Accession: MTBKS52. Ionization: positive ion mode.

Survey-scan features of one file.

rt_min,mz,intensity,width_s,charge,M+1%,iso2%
18.19,445.713,6.1e0,3,-,-,-
18.21,338.833,3.5e1,9,-,-,-
18.21,245.853,7.1e0,4,-,-,-
18.21,111.522,7.1e0,5,-,-,-
18.22,115.972,4.1e1,13,-,-,-
18.22,117.940,2.6e1,12,-,-,-
18.22,256.880,2.3e1,7,-,-,-
18.22,218.867,1.3e1,4,-,-,-
18.22,261.851,8.3e0,6,-,-,-
18.23,338.827,3.4e1,5,-,-,-
18.23,140.963,1.9e1,3,-,-,-
18.23,236.940,1.6e1,4,-,-,-
18.23,185.920,1.2e1,6,-,-,-
18.23,411.728,8.3e0,3,-,-,-
18.24,410.753,1.9e1,5,-,-,-
18.24,156.969,1.7e1,10,-,-,-
18.24,166.450,7.1e0,3,-,-,-
18.24,125.976,7.1e0,4,-,-,-
18.24,413.754,7.1e0,2,-,-,-
18.25,293.841,3.6e1,4,-,-,-
18.25,318.785,2.0e1,6,-,-,-
18.25,291.842,1.8e1,3,-,-,-
18.25,180.987,6.1e0,4,-,-,-
18.25,521.669,6.1e0,5,-,-,-
18.25,111.530,6.1e0,3,-,-,-
18.26,408.768,3.6e1,4,-,-,-
18.26,144.938,1.3e1,3,-,-,-
18.26,137.972,9.1e0,4,-,-,-
18.27,145.933,2.8e1,4,-,-,-
18.27,129.970,6.9e0,4,-,-,-
18.27,159.970,5.0e1,15,-,-,-
18.27,143.964,4.6e1,18,-,-,-
18.27,304.879,2.0e1,7,-,-,-
18.27,156.974,1.8e1,5,-,-,-
18.28,111.977,5.2e1,6,-,-,-
18.28,145.938,4.3e1,8,-,-,-
18.28,102.020,1.9e1,11,-,-,-
18.29,287.886,4.8e1,6,-,-,-
18.29,118.948,2.4e1,3,-,-,-
18.30,288.879,1.5e1,7,-,-,-
18.31,115.973,3.6e1,4,-,-,-
18.31,131.971,1.5e1,4,-,-,-
18.32,144.986,1.4e1,4,-,-,-
18.32,135.947,1.8e1,4,-,-,-
18.32,223.909,7.1e0,6,-,-,-
18.33,140.956,2.0e1,4,-,-,-
18.33,235.869,1.4e1,6,-,-,-
18.34,294.839,9.1e0,5,-,-,-
18.35,154.968,2.4e1,5,-,-,-
18.35,156.964,1.6e1,6,-,-,-
18.36,276.889,1.7e1,4,-,-,-
18.37,186.962,4.5e1,5,-,-,-
18.37,126.973,1.1e1,4,-,-,-
18.38,110.981,6.1e0,6,-,-,-
18.38,100.939,1.7e1,5,-,-,-
18.38,131.935,8.1e0,6,-,-,-
18.39,112.961,2.5e1,4,-,-,-
18.39,365.782,6.1e0,4,-,-,-
18.40,116.953,6.1e0,6,-,-,-
18.41,115.971,3.0e1,8,-,-,-
18.42,117.944,3.0e1,7,-,-,-
18.43,234.943,1.6e1,4,-,-,-
18.43,130.020,8.1e0,7,-,-,-
18.43,112.023,8.1e0,3,-,-,-
18.43,140.960,1.6e1,4,-,-,-
18.44,125.966,6.4e0,6,-,-,-
18.45,154.978,2.8e1,4,-,-,-
18.45,275.880,1.4e1,8,-,-,-
18.45,144.971,6.1e0,4,-,-,-
18.46,111.974,2.3e1,8,-,-,-
18.46,195.914,1.0e1,2,-,-,-
18.47,156.969,1.7e1,6,-,-,-
18.47,375.779,6.1e0,6,-,-,-
18.48,304.886,7.1e0,4,-,-,-
18.48,102.099,7.1e0,4,-,-,-
18.48,412.722,7.1e0,5,-,-,-
18.48,110.019,6.6e0,5,-,-,-
18.49,100.514,7.1e0,10,-,-,-
18.49,304.880,8.1e0,4,-,-,-
18.50,114.972,3.2e1,9,-,-,-
18.50,163.942,1.1e1,6,-,-,-
18.52,140.993,1.3e1,4,-,-,-
18.52,137.963,6.1e0,7,-,-,-
18.53,276.882,1.0e1,3,-,-,-
18.53,339.830,7.1e0,6,-,-,-
18.54,154.971,2.2e1,4,-,-,-
18.54,262.854,1.4e1,2,-,-,-
18.54,130.012,1.2e1,6,-,-,-
18.54,195.907,8.9e0,8,-,-,-
18.56,297.080,6.9e0,5,-,-,-
18.57,139.970,4.3e1,7,-,-,-
18.57,145.929,2.7e1,6,-,-,-
18.57,146.943,1.9e1,7,-,-,-
18.58,241.885,1.5e1,11,-,-,-
18.59,234.932,1.0e1,5,-,-,-
18.60,140.962,1.2e1,6,-,-,-
18.62,137.966,6.1e0,6,-,-,-
18.64,107.957,2.1e1,10,-,-,-
18.64,116.949,1.0e1,5,-,-,-
18.64,275.880,1.0e1,4,-,-,-
18.65,158.004,1.7e1,2,-,-,-
18.65,135.949,3.7e1,8,-,-,-
18.66,186.957,3.7e1,10,-,-,-
18.66,159.969,2.7e1,5,-,-,-
18.69,100.933,1.2e1,6,-,-,-
18.70,139.970,3.6e1,5,-,-,-
18.70,146.943,3.3e1,5,-,-,-
18.71,128.955,4.8e1,17,-,-,-
18.72,143.961,3.6e1,4,-,-,-
18.72,158.009,1.5e1,5,-,-,-
18.73,114.970,1.9e1,3,-,-,-
18.73,102.016,9.8e0,5,-,-,-
18.75,100.938,2.4e1,22,-,-,-
18.76,186.960,2.9e1,7,-,-,-
18.76,142.967,3.2e1,15,-,-,-
18.76,140.996,8.5e0,7,-,-,-
18.76,453.770,7.1e0,5,-,-,-
18.77,236.928,8.1e0,3,-,-,-
18.78,291.849,6.1e0,6,-,-,-
18.79,235.873,1.1e1,7,-,-,-
18.79,338.836,1.0e1,3,-,-,-
18.79,217.853,6.7e0,7,-,-,-
18.82,159.969,1.6e1,6,-,-,-
18.82,145.934,4.1e1,23,-,-,-
18.83,223.057,6.1e0,7,-,-,-
18.84,182.960,1.6e1,7,-,-,-
18.85,117.937,3.7e1,9,-,-,-
18.85,144.936,6.1e0,3,-,-,-
18.86,263.860,1.7e1,4,-,-,-
18.87,146.940,2.3e1,8,-,-,-
18.87,158.005,1.0e1,6,-,-,-
18.87,130.012,7.0e0,7,-,-,-
18.89,114.988,7.2e0,3,-,-,-
18.91,130.971,4.5e1,27,-,-,-
18.91,241.882,1.1e1,4,-,-,-
18.92,143.965,4.4e1,15,-,-,-
18.92,107.956,2.2e1,16,-,-,-
18.92,137.966,9.1e0,3,-,-,-
18.92,125.970,6.1e0,6,-,-,-
18.94,146.938,1.7e1,2,-,-,-
18.95,263.861,1.6e1,3,-,-,-
18.97,408.757,1.0e1,6,-,-,-
18.98,163.941,1.6e1,8,-,-,-
18.98,182.963,1.3e1,5,-,-,-
18.99,100.939,2.0e1,11,-,-,-
19.00,145.937,5.0e1,4,-,-,-
19.00,135.949,3.7e1,13,-,-,-
19.00,246.865,1.3e1,5,-,-,-
19.01,154.970,1.3e1,3,-,-,-
19.01,171.147,6.1e0,4,-,-,-
19.03,114.975,1.4e1,8,-,-,-
19.04,143.961,3.9e1,19,-,-,-
19.04,107.957,2.1e1,4,-,-,-
19.05,142.963,2.3e1,5,-,-,-
19.05,262.847,1.1e1,6,-,-,-
19.08,235.871,6.8e0,4,-,-,-
19.09,135.951,3.6e1,5,-,-,-
19.09,145.932,3.5e1,6,-,-,-
19.09,258.885,1.7e1,5,-,-,-
19.09,114.965,1.5e1,3,-,-,-
19.10,186.955,3.0e1,11,-,-,-
19.10,195.910,9.1e0,7,-,-,-
19.12,149.953,8.1e0,3,-,-,-
19.13,145.935,4.6e1,10,-,-,-
19.13,140.961,6.1e0,8,-,-,-
19.14,112.958,8.1e0,3,-,-,-
19.14,391.280,6.1e0,3,-,-,-
19.14,195.914,1.0e1,8,-,-,-
19.15,139.968,2.2e1,4,-,-,-
19.15,111.971,9.0e0,4,-,-,-
19.16,262.851,1.1e1,5,-,-,-
19.19,106.993,7.1e0,2,-,-,-
19.21,158.004,1.1e1,2,-,-,-
19.22,193.917,8.1e0,6,-,-,-
19.24,135.950,3.9e1,10,-,-,-
19.24,107.000,1.1e1,5,-,-,-
19.25,146.938,2.3e1,8,-,-,-
19.28,130.973,3.5e1,6,-,-,-
19.28,163.938,1.4e1,5,-,-,-
19.29,101.967,6.1e0,5,-,-,-
19.30,182.966,1.3e1,10,-,-,-
19.31,143.966,2.9e1,4,-,-,-
19.31,262.857,1.1e1,6,-,-,-
19.32,163.943,1.7e1,10,-,-,-
19.32,140.959,7.1e0,3,-,-,-
19.34,113.970,5.9e1,8,-,-,-
19.34,135.951,3.3e1,2,-,-,-
19.34,114.967,1.6e1,3,-,-,-
19.34,106.995,1.2e1,5,-,-,-
19.36,143.959,2.5e1,2,-,-,-
19.41,159.966,8.1e0,5,-,-,-
19.42,101.971,8.1e0,5,-,-,-
19.42,146.943,1.9e1,4,-,-,-
19.42,303.866,7.1e0,5,-,-,-
19.44,195.914,1.4e1,2,-,-,-
19.44,115.945,7.1e0,3,-,-,-
19.46,262.860,1.0e1,2,-,-,-
